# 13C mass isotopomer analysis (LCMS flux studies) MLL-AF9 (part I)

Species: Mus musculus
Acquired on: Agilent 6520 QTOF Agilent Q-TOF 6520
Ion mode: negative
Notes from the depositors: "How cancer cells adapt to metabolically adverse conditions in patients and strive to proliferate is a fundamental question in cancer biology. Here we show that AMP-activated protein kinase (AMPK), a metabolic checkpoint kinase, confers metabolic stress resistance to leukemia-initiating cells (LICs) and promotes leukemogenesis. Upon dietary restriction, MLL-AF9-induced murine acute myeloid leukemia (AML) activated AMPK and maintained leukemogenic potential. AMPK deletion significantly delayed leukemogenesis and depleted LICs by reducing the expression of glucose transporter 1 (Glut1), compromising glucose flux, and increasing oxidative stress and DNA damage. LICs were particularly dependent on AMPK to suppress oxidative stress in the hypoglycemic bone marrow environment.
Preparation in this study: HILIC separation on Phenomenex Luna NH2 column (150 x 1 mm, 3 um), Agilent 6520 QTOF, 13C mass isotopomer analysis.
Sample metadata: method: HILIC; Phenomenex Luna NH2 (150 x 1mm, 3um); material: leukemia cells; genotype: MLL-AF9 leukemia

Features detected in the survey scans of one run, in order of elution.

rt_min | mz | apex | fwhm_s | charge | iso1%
14.91 | 346.120 | 1.5e3 | 4 | - | -
14.91 | 474.222 | 1.4e3 | 40 | - | -
14.91 | 376.142 | 1.3e3 | 11 | - | -
14.93 | 217.084 | 3.6e3 | 4 | - | -
14.93 | 325.145 | 3.2e3 | 7 | - | -
14.93 | 329.922 | 2.4e3 | 25 | - | -
14.93 | 285.098 | 1.7e3 | 19 | - | -
14.93 | 305.082 | 1.3e3 | 12 | - | -
14.93 | 275.932 | 1.2e3 | 22 | - | -
14.95 | 315.041 | 4.1e3 | 9 | - | -
14.95 | 388.133 | 2.5e3 | 28 | - | -
14.95 | 329.085 | 2.4e3 | 15 | - | -
14.95 | 304.064 | 1.9e3 | 52 | - | -
14.95 | 225.042 | 1.5e3 | 16 | - | -
14.95 | 315.110 | 1.4e3 | 15 | - | -
14.95 | 216.089 | 1.3e3 | 7 | - | -
14.95 | 171.135 | 1.2e3 | 8 | - | -
14.96 | 260.093 | 1.9e3 | 11 | - | -
14.96 | 482.158 | 1.5e3 | 8 | - | -
14.96 | 316.058 | 1.5e3 | 15 | - | -
14.96 | 522.114 | 1.4e3 | 13 | - | -
14.96 | 185.059 | 1.2e3 | 11 | - | -
14.98 | 201.074 | 3.0e3 | 6 | - | -
14.98 | 727.273 | 2.7e3 | 8 | - | -
14.98 | 157.120 | 2.6e3 | 14 | - | -
14.98 | 515.279 | 2.0e3 | 68 | - | -
14.98 | 313.907 | 1.9e3 | 15 | - | -
15.00 | 291.085 | 4.6e3 | 8 | - | -
15.00 | 331.107 | 2.4e3 | 14 | - | -
15.00 | 157.085 | 2.1e3 | 9 | - | -
15.00 | 210.931 | 2.1e3 | 37 | - | -
15.00 | 282.066 | 1.4e3 | 9 | - | -
15.00 | 502.252 | 1.4e3 | 33 | - | -
15.00 | 460.227 | 1.2e3 | 17 | - | -
15.01 | 217.104 | 4.1e3 | 5 | - | -
15.01 | 489.270 | 1.9e3 | 20 | - | -
15.01 | 243.156 | 1.9e3 | 12 | - | -
15.01 | 317.098 | 1.8e3 | 21 | - | -
15.01 | 302.099 | 1.5e3 | 8 | - | -
15.01 | 263.005 | 1.4e3 | 41 | - | -
15.01 | 415.175 | 1.3e3 | 19 | - | -
15.01 | 997.015 | 1.3e3 | 30 | - | -
15.01 | 418.187 | 1.3e3 | 7 | - | -
15.01 | 527.275 | 1.2e3 | 26 | - | -
15.03 | 233.079 | 3.1e3 | 8 | - | -
15.03 | 144.066 | 2.8e3 | 8 | - | -
15.03 | 170.046 | 2.3e3 | 8 | - | -
15.03 | 473.182 | 1.9e3 | 8 | 2 | 53
15.03 | 271.095 | 1.5e3 | 18 | - | -
15.05 | 220.072 | 2.0e3 | 6 | - | -
15.05 | 380.904 | 1.7e3 | 38 | - | -
15.05 | 125.096 | 1.5e3 | 8 | - | -
15.05 | 947.366 | 1.4e3 | 8 | 1 | 67
15.05 | 271.100 | 1.3e3 | 8 | - | -
15.06 | 132.030 | 2.0e3 | 12 | - | -
15.06 | 141.016 | 1.4e3 | 63 | - | -
15.08 | 152.985 | 4.0e3 | 5 | - | -
15.08 | 173.084 | 3.7e3 | 8 | - | -
15.08 | 132.032 | 2.3e3 | 9 | - | -
15.08 | 159.065 | 2.0e3 | 11 | - | -
15.08 | 173.003 | 1.6e3 | 12 | - | -
15.08 | 390.129 | 1.3e3 | 7 | - | -
15.10 | 265.020 | 2.2e3 | 5 | - | -
15.10 | 444.232 | 1.4e3 | 7 | - | -
15.11 | 204.049 | 4.1e3 | 8 | - | -
15.11 | 221.078 | 2.1e3 | 9 | - | -
15.11 | 257.136 | 1.3e3 | 10 | - | -
15.13 | 145.051 | 4.6e3 | 8 | - | -
15.13 | 177.037 | 1.7e3 | 6 | - | -
15.13 | 234.061 | 1.2e3 | 4 | - | -
15.15 | 168.980 | 2.7e3 | 9 | - | -
15.15 | 85.029 | 2.3e3 | 5 | - | -
15.15 | 182.997 | 1.6e3 | 9 | - | -
15.16 | 112.039 | 3.8e3 | 10 | - | -
15.18 | 207.068 | 3.5e3 | 32 | - | -
15.20 | 289.040 | 3.4e3 | 5 | - | -
15.20 | 195.809 | 1.6e3 | 30 | - | -
15.21 | 237.988 | 4.2e3 | 14 | - | -
15.21 | 353.071 | 2.5e3 | 12 | - | -
15.21 | 73.028 | 1.9e3 | 7 | - | -
15.25 | 386.967 | 2.7e3 | 8 | 1 | 22
15.25 | 119.034 | 2.6e3 | 138 | - | -
15.25 | 159.010 | 1.6e3 | 9 | - | -
15.25 | 547.163 | 1.4e3 | 11 | - | -
15.25 | 206.937 | 1.3e3 | 8 | - | -
15.26 | 322.043 | 2.4e3 | 8 | - | -
15.26 | 277.027 | 2.1e3 | 5 | - | -
15.26 | 309.100 | 1.5e3 | 7 | - | -
15.26 | 72.993 | 1.2e3 | 6 | - | -
15.30 | 192.961 | 1.8e3 | 10 | - | -
15.31 | 314.962 | 2.5e3 | 16 | - | -
15.31 | 572.079 | 2.1e3 | 8 | 1 | 23
15.31 | 367.085 | 1.8e3 | 13 | - | -
15.33 | 197.154 | 3.4e3 | 11 | - | -
15.33 | 238.989 | 2.9e3 | 14 | - | -
15.33 | 436.948 | 2.0e3 | 15 | 1 | 28
15.33 | 290.085 | 1.9e3 | 16 | - | -
15.33 | 517.261 | 1.2e3 | 18 | 1 | 50
15.35 | 315.046 | 1.8e3 | 10 | - | -
15.35 | 488.261 | 1.2e3 | 8 | - | -
15.36 | 521.109 | 3.1e3 | 14 | - | -
15.36 | 364.083 | 1.2e3 | 17 | - | -
15.38 | 325.031 | 3.8e3 | 13 | - | -
15.38 | 348.087 | 3.3e3 | 12 | 1 | 31
15.38 | 85.029 | 2.4e3 | 7 | - | -
15.38 | 501.262 | 1.9e3 | 72 | - | -
15.38 | 288.067 | 1.6e3 | 13 | - | -
15.38 | 486.249 | 1.6e3 | 42 | - | -
15.38 | 313.044 | 1.3e3 | 9 | - | -
15.38 | 317.085 | 1.3e3 | 7 | - | -
15.40 | 378.098 | 3.7e3 | 12 | 1 | 30
15.40 | 444.132 | 2.2e3 | 14 | - | -
15.40 | 314.906 | 2.1e3 | 6 | - | -
15.40 | 327.030 | 2.0e3 | 16 | - | -
15.40 | 115.075 | 1.7e3 | 85 | - | -
15.40 | 173.004 | 1.6e3 | 14 | - | -
15.40 | 223.026 | 1.4e3 | 9 | - | -
15.40 | 177.031 | 1.3e3 | 7 | - | -
15.40 | 231.085 | 1.3e3 | 12 | - | -
15.40 | 372.131 | 1.3e3 | 19 | - | -
15.41 | 253.037 | 2.1e3 | 7 | - | -
15.41 | 231.087 | 1.6e3 | 8 | - | -
15.41 | 347.091 | 1.4e3 | 14 | - | -
15.43 | 610.085 | 3.9e3 | 9 | 1 | 31
15.43 | 563.067 | 3.5e3 | 8 | 1 | 22
15.43 | 276.932 | 3.2e3 | 19 | - | -
15.43 | 710.045 | 3.2e3 | 8 | 1 | 30
15.43 | 625.047 | 3.0e3 | 7 | 2 | 51
15.43 | 917.823 | 2.4e3 | 10 | 3 | 161
15.43 | 295.092 | 1.9e3 | 8 | - | -
15.43 | 644.023 | 1.7e3 | 8 | - | -
15.43 | 330.079 | 1.5e3 | 12 | - | -
15.43 | 263.002 | 1.3e3 | 8 | - | -
15.43 | 285.098 | 1.3e3 | 51 | - | -
15.43 | 297.028 | 1.2e3 | 21 | - | -
15.45 | 679.997 | 4.6e3 | 9 | 1 | 31
15.45 | 784.148 | 4.2e3 | 8 | 1 | 38
15.45 | 302.532 | 3.5e3 | 8 | - | -
15.45 | 318.076 | 2.0e3 | 13 | - | -
15.45 | 494.046 | 1.8e3 | 7 | - | -
15.45 | 684.045 | 1.4e3 | 9 | - | -
15.46 | 154.943 | 3.9e3 | 10 | - | -
15.46 | 187.060 | 3.8e3 | 8 | - | -
15.46 | 272.088 | 3.7e3 | 20 | - | -
15.46 | 347.086 | 1.5e3 | 5 | - | -
15.48 | 143.068 | 3.9e3 | 5 | - | -
15.48 | 141.015 | 1.6e3 | 59 | - | -
15.48 | 143.103 | 1.5e3 | 11 | - | -
15.50 | 157.049 | 1.6e3 | 9 | - | -
15.50 | 113.059 | 1.3e3 | 6 | - | -
15.51 | 146.044 | 3.0e3 | 9 | - | -
15.51 | 384.983 | 1.8e3 | 15 | - | -
15.53 | 587.028 | 3.1e3 | 8 | 1 | 35
15.53 | 323.027 | 3.0e3 | 7 | - | -
15.53 | 230.013 | 2.5e3 | 10 | - | -
15.53 | 157.122 | 2.2e3 | 170 | - | -
15.53 | 265.082 | 2.2e3 | 7 | - | -
15.53 | 638.970 | 2.0e3 | 9 | 1 | 24
15.53 | 618.081 | 1.9e3 | 9 | 1 | 46
15.53 | 231.017 | 1.8e3 | 10 | - | -
15.55 | 173.010 | 3.8e3 | 9 | - | -
15.55 | 589.037 | 1.9e3 | 8 | - | -
15.55 | 917.923 | 1.7e3 | 11 | - | -
15.55 | 669.022 | 1.4e3 | 6 | - | -
15.56 | 252.914 | 4.7e3 | 5 | - | -
15.56 | 300.047 | 3.4e3 | 11 | - | -
15.56 | 386.999 | 1.9e3 | 4 | - | -
15.56 | 170.883 | 1.9e3 | 7 | - | -
15.56 | 356.989 | 1.8e3 | 8 | - | -
15.56 | 156.930 | 1.8e3 | 6 | - | -
15.58 | 404.041 | 4.2e3 | 8 | - | -
15.58 | 96.966 | 3.3e3 | 9 | - | -
15.58 | 270.942 | 3.2e3 | 11 | - | -
15.58 | 197.808 | 1.3e3 | 8 | - | -
15.58 | 366.927 | 1.2e3 | 7 | - | -
15.60 | 321.048 | 2.0e3 | 10 | - | -
15.60 | 197.956 | 1.8e3 | 8 | - | -
15.60 | 383.097 | 1.5e3 | 4 | - | -
15.61 | 290.038 | 3.7e3 | 7 | - | -
15.61 | 192.958 | 2.8e3 | 34 | - | -
15.61 | 260.027 | 1.9e3 | 8 | - | -
15.61 | 319.048 | 1.8e3 | 7 | - | -
15.61 | 292.045 | 1.3e3 | 9 | - | -
15.63 | 291.041 | 3.1e3 | 9 | - | -
15.63 | 188.959 | 1.2e3 | 8 | - | -
15.65 | 399.046 | 1.3e3 | 8 | - | -
15.65 | 316.979 | 1.2e3 | 12 | - | -
15.66 | 354.050 | 1.5e3 | 17 | - | -
15.68 | 675.317 | 4.8e3 | 8 | 2 | 65
15.68 | 318.984 | 1.3e3 | 8 | - | -
15.70 | 347.087 | 2.0e3 | 9 | - | -
15.71 | 275.087 | 2.9e3 | 7 | - | -
15.71 | 399.050 | 1.7e3 | 16 | - | -
15.71 | 317.095 | 1.5e3 | 13 | - | -
15.71 | 486.247 | 1.5e3 | 17 | - | -
15.71 | 465.153 | 1.5e3 | 29 | - | -
15.71 | 214.910 | 1.3e3 | 20 | - | -
15.73 | 470.140 | 2.5e3 | 8 | - | -
15.73 | 271.156 | 2.4e3 | 39 | - | -
15.73 | 711.316 | 2.2e3 | 9 | 2 | 70
15.75 | 719.349 | 4.3e3 | 8 | 3 | 111
15.75 | 195.032 | 2.0e3 | 48 | - | -
15.75 | 400.024 | 1.4e3 | 6 | - | -
15.75 | 517.264 | 1.4e3 | 10 | - | -
15.75 | 148.862 | 1.4e3 | 39 | - | -
15.75 | 338.063 | 1.2e3 | 7 | - | -
15.78 | 1079.531 | 2.7e3 | 10 | 2 | 135
15.78 | 311.907 | 1.3e3 | 9 | - | -
15.78 | 372.131 | 1.2e3 | 15 | - | -
15.80 | 121.028 | 4.5e3 | 7 | - | -
15.81 | 165.019 | 2.4e3 | 8 | - | -
15.81 | 280.023 | 1.6e3 | 8 | - | -
15.83 | 382.989 | 1.6e3 | 10 | - | -
15.85 | 670.090 | 2.8e3 | 6 | 1 | 29
15.85 | 327.034 | 2.6e3 | 37 | - | -
15.85 | 380.983 | 2.3e3 | 10 | 1 | 27
15.85 | 350.073 | 1.3e3 | 10 | - | -
15.86 | 406.017 | 3.8e3 | 8 | 1 | 23
15.86 | 455.954 | 1.9e3 | 8 | - | -
15.86 | 457.953 | 1.2e3 | 9 | - | -
15.88 | 693.117 | 4.4e3 | 7 | 1 | 27
15.88 | 349.065 | 2.4e3 | 8 | - | -
15.88 | 134.047 | 2.2e3 | 9 | - | -
15.88 | 350.067 | 1.4e3 | 8 | - | -
15.88 | 450.028 | 1.4e3 | 10 | - | -
15.90 | 728.341 | 1.8e3 | 8 | 1 | 45
15.90 | 195.810 | 1.3e3 | 30 | - | -
15.90 | 419.984 | 1.2e3 | 10 | - | -
15.93 | 112.936 | 3.8e3 | 8 | - | -
15.93 | 259.011 | 1.4e3 | 5 | - | -
15.93 | 271.097 | 1.3e3 | 73 | - | -
15.93 | 509.621 | 1.2e3 | 7 | 2 | 50
15.95 | 465.158 | 1.5e3 | 13 | - | -
15.95 | 254.837 | 1.3e3 | 7 | - | -
15.96 | 388.130 | 2.6e3 | 43 | - | -
15.96 | 207.068 | 1.9e3 | 148 | - | -
15.96 | 629.347 | 1.5e3 | 9 | - | -
15.96 | 257.834 | 1.4e3 | 7 | - | -
15.96 | 255.835 | 1.4e3 | 10 | - | -
15.96 | 474.219 | 1.3e3 | 4 | - | -
15.96 | 252.838 | 1.2e3 | 10 | - | -
15.98 | 258.836 | 2.1e3 | 9 | - | -
15.98 | 948.401 | 1.8e3 | 9 | - | -
15.98 | 256.833 | 1.7e3 | 8 | - | -
16.00 | 236.023 | 3.2e3 | 9 | - | -
16.00 | 503.270 | 2.2e3 | 155 | - | -
16.00 | 668.789 | 2.0e3 | 7 | 2 | 80
16.00 | 513.296 | 1.9e3 | 11 | - | -
16.00 | 423.092 | 1.5e3 | 29 | - | -
16.00 | 665.304 | 1.5e3 | 7 | - | -
16.00 | 615.332 | 1.4e3 | 12 | - | -
16.00 | 956.974 | 1.4e3 | 87 | - | -
16.00 | 326.032 | 1.2e3 | 12 | - | -
16.00 | 617.309 | 1.2e3 | 5 | - | -
16.01 | 197.806 | 1.6e3 | 68 | - | -
16.01 | 399.052 | 1.6e3 | 24 | - | -
16.01 | 444.235 | 1.5e3 | 51 | - | -
16.01 | 266.033 | 1.4e3 | 11 | - | -
16.01 | 502.253 | 1.4e3 | 26 | - | -
16.03 | 331.102 | 2.8e3 | 30 | - | -
16.03 | 603.308 | 1.6e3 | 8 | - | -
16.03 | 333.914 | 1.5e3 | 17 | - | -
16.03 | 379.911 | 1.3e3 | 19 | - | -
16.05 | 271.157 | 2.4e3 | 23 | - | -
16.05 | 313.907 | 2.3e3 | 22 | - | -
16.05 | 458.199 | 2.1e3 | 6 | 1 | 48
16.05 | 501.260 | 2.1e3 | 29 | - | -
16.05 | 489.273 | 2.0e3 | 61 | - | -
16.05 | 670.231 | 1.7e3 | 9 | - | -
16.05 | 499.275 | 1.5e3 | 26 | - | -
16.05 | 372.134 | 1.4e3 | 21 | - | -
16.06 | 331.918 | 3.5e3 | 27 | - | -
16.06 | 380.904 | 2.8e3 | 25 | - | -
16.06 | 431.176 | 1.6e3 | 40 | - | -
16.06 | 434.892 | 1.5e3 | 22 | - | -
16.06 | 460.224 | 1.3e3 | 30 | - | -
16.08 | 154.946 | 4.1e3 | 42 | - | -
16.08 | 573.291 | 3.6e3 | 10 | 1 | 44
16.08 | 261.064 | 2.8e3 | 10 | - | -
16.08 | 311.911 | 2.5e3 | 24 | - | -
16.08 | 486.248 | 1.9e3 | 22 | - | -
16.08 | 129.017 | 1.8e3 | 6 | - | -
16.08 | 270.939 | 1.6e3 | 39 | - | -
16.08 | 140.981 | 1.5e3 | 5 | - | -
16.10 | 122.906 | 4.3e3 | 11 | - | -
16.10 | 140.916 | 2.2e3 | 11 | - | -
16.10 | 559.278 | 2.2e3 | 10 | 1 | 45
16.10 | 545.269 | 2.1e3 | 5 | - | -
16.10 | 415.175 | 1.6e3 | 26 | - | -
16.10 | 440.871 | 1.5e3 | 28 | - | -
16.11 | 588.075 | 4.8e3 | 9 | 1 | 21
16.11 | 345.089 | 3.8e3 | 44 | - | -
16.11 | 823.385 | 2.1e3 | 10 | 3 | 120
16.11 | 422.168 | 2.1e3 | 6 | - | -
16.11 | 608.552 | 2.1e3 | 9 | - | -
16.11 | 845.358 | 1.8e3 | 9 | 1 | 50
16.11 | 517.268 | 1.7e3 | 19 | - | -
16.11 | 316.063 | 1.3e3 | 15 | - | -
16.13 | 336.897 | 2.7e3 | 35 | - | -
16.13 | 210.931 | 2.6e3 | 63 | - | -
16.13 | 531.261 | 2.2e3 | 5 | - | -
16.13 | 513.292 | 2.0e3 | 26 | - | -
16.13 | 330.081 | 1.9e3 | 17 | - | -
16.13 | 816.378 | 1.4e3 | 9 | - | -
16.13 | 277.929 | 1.3e3 | 8 | - | -
16.13 | 505.267 | 1.2e3 | 18 | - | -
16.15 | 606.077 | 3.6e3 | 9 | 1 | 28
16.15 | 604.069 | 3.0e3 | 9 | 1 | 36
16.15 | 329.091 | 2.1e3 | 45 | - | -
16.15 | 198.952 | 2.1e3 | 37 | - | -
16.15 | 136.935 | 1.8e3 | 61 | - | -
16.15 | 317.095 | 1.7e3 | 21 | - | -
16.15 | 507.219 | 1.4e3 | 12 | 1 | 45
16.15 | 275.934 | 1.4e3 | 17 | - | -
16.15 | 379.907 | 1.4e3 | 8 | - | -
16.16 | 458.218 | 1.6e3 | 15 | - | -
16.16 | 1015.445 | 1.3e3 | 8 | 1 | 57
16.16 | 196.902 | 1.2e3 | 44 | - | -
16.16 | 195.808 | 1.2e3 | 28 | - | -
16.16 | 276.049 | 1.2e3 | 38 | - | -
16.18 | 329.921 | 3.4e3 | 28 | - | -
16.18 | 465.157 | 1.6e3 | 12 | - | -
16.18 | 235.180 | 1.6e3 | 129 | - | -
16.18 | 210.970 | 1.5e3 | 12 | - | -
16.18 | 365.031 | 1.2e3 | 24 | - | -
16.20 | 314.905 | 3.9e3 | 27 | - | -
16.20 | 274.052 | 2.7e3 | 45 | - | -
16.20 | 214.913 | 1.5e3 | 64 | - | -
16.20 | 174.989 | 1.2e3 | 26 | - | -
16.21 | 521.111 | 2.6e3 | 20 | - | -
16.21 | 472.245 | 2.2e3 | 43 | 1 | 40
16.21 | 261.058 | 2.0e3 | 9 | - | -
16.21 | 374.144 | 1.2e3 | 10 | - | -
16.23 | 635.248 | 1.9e3 | 71 | - | -
16.23 | 358.155 | 1.5e3 | 40 | - | -
16.23 | 422.108 | 1.3e3 | 37 | - | -
16.23 | 471.256 | 1.3e3 | 28 | - | -
16.25 | 633.125 | 2.3e3 | 9 | 1 | 36
16.25 | 347.087 | 1.9e3 | 11 | 1 | 36
16.25 | 649.093 | 1.8e3 | 11 | 1 | 35
16.25 | 389.122 | 1.7e3 | 43 | - | -
16.25 | 488.268 | 1.6e3 | 52 | - | -
16.25 | 195.809 | 1.5e3 | 101 | - | -
16.25 | 390.127 | 1.4e3 | 36 | - | -
16.25 | 474.231 | 1.2e3 | 10 | - | -
16.26 | 304.064 | 2.0e3 | 14 | - | -
16.28 | 327.029 | 1.9e3 | 9 | - | -
16.28 | 456.160 | 1.3e3 | 6 | - | -
16.28 | 177.024 | 1.3e3 | 14 | - | -
16.30 | 578.236 | 2.0e3 | 9 | 2 | 62
16.30 | 273.153 | 1.2e3 | 52 | - | -
16.35 | 421.102 | 1.8e3 | 7 | - | -
16.35 | 288.943 | 1.3e3 | 5 | - | -
16.35 | 1157.479 | 1.3e3 | 7 | 1 | 65
16.38 | 558.063 | 2.9e3 | 20 | 1 | 21
16.38 | 291.081 | 2.6e3 | 9 | - | -
16.38 | 235.914 | 1.3e3 | 14 | - | -
16.40 | 263.005 | 3.7e3 | 10 | 1 | 20
16.40 | 294.879 | 2.4e3 | 10 | - | -
16.40 | 156.933 | 2.1e3 | 18 | - | -
16.40 | 374.845 | 1.4e3 | 7 | - | -
16.40 | 311.166 | 1.2e3 | 13 | - | -
16.41 | 296.870 | 3.5e3 | 6 | - | -
16.41 | 176.937 | 3.4e3 | 14 | - | -
16.41 | 216.925 | 2.8e3 | 7 | - | -
16.41 | 198.914 | 1.8e3 | 10 | - | -
16.41 | 175.946 | 1.5e3 | 14 | - | -
16.41 | 291.029 | 1.2e3 | 12 | - | -
16.43 | 216.927 | 3.0e3 | 12 | - | -
16.43 | 338.887 | 1.9e3 | 26 | - | -
16.43 | 192.958 | 1.9e3 | 30 | - | -
16.43 | 96.968 | 1.4e3 | 14 | - | -
16.45 | 175.041 | 4.4e3 | 62 | - | -
16.45 | 176.893 | 1.5e3 | 14 | - | -
16.45 | 206.870 | 1.2e3 | 24 | - | -
16.46 | 825.903 | 3.2e3 | 11 | 3 | 117
16.46 | 137.890 | 1.5e3 | 11 | - | -
16.46 | 78.959 | 1.5e3 | 12 | - | -
16.46 | 996.285 | 1.4e3 | 9 | - | -
16.46 | 999.082 | 1.2e3 | 12 | - | -
16.48 | 991.088 | 2.7e3 | 10 | - | -
16.48 | 132.898 | 2.1e3 | 14 | - | -
16.48 | 832.069 | 1.9e3 | 11 | 3 | 102
16.48 | 234.004 | 1.5e3 | 11 | - | -
16.48 | 519.170 | 1.4e3 | 8 | - | -
16.48 | 195.904 | 1.3e3 | 14 | - | -
16.48 | 999.474 | 1.3e3 | 11 | - | -
16.48 | 233.925 | 1.2e3 | 7 | - | -
16.50 | 170.895 | 1.5e3 | 13 | - | -
16.50 | 825.739 | 1.2e3 | 8 | - | -
16.50 | 345.095 | 1.2e3 | 7 | - | -
16.51 | 826.074 | 3.5e3 | 9 | 3 | 84
16.51 | 205.035 | 1.5e3 | 8 | - | -
16.53 | 255.233 | 2.7e3 | 8 | - | -
16.53 | 344.109 | 1.5e3 | 8 | - | -
16.53 | 995.687 | 1.4e3 | 10 | - | -
16.53 | 999.284 | 1.2e3 | 10 | - | -
16.53 | 374.149 | 1.2e3 | 21 | - | -
16.53 | 272.089 | 1.2e3 | 9 | - | -
16.55 | 286.910 | 1.9e3 | 35 | - | -
